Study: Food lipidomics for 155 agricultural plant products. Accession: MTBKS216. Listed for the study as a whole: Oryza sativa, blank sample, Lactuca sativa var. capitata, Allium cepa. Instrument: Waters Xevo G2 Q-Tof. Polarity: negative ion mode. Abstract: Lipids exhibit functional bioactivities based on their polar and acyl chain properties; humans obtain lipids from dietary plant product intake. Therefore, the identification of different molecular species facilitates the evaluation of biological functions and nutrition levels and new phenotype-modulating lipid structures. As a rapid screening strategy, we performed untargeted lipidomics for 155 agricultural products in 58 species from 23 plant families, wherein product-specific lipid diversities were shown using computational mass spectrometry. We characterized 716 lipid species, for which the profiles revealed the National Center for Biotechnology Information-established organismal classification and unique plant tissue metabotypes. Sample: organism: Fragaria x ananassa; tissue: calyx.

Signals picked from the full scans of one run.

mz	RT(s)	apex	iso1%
699.492	565	4.7e2	-
1075.892	565	3.1e2	-
162.840	565	2.7e2	-
257.821	565	2.2e2	-
322.716	565	2.1e2	-
1000.821	565	1.8e2	-
197.804	565	4.8e2	-
107.023	565	1.1e2	-
692.451	565	1.2e2	-
485.280	566	1.6e2	-
121.040	566	1.1e2	-
123.057	566	1.1e2	-
697.479	566	3.0e2	-
975.816	566	2.6e2	-
324.715	567	1.8e2	-
109.039	567	5.9e2	-
219.848	567	4.7e2	-
299.203	567	5.4e2	-
106.040	567	2.1e2	-
973.853	568	2.4e2	-
255.824	568	2.1e2	-
162.840	568	1.8e2	-
107.023	568	1.0e2	-
123.056	568	2.8e2	-
134.035	568	1.4e2	-
471.389	568	2.7e2	-
691.434	568	2.3e2	-
300.199	568	1.9e2	-
226.897	568	1.3e2	-
221.846	568	4.0e2	-
120.054	568	1.4e2	-
319.219	568	1.2e2	-
146.963	569	2.6e2	-
243.905	569	2.0e2	-
299.197	569	5.7e2	-
137.009	569	4.0e2	-
669.452	569	3.8e2	-
696.472	569	1.3e2	-
109.042	570	4.1e2	-
197.809	570	3.4e2	-
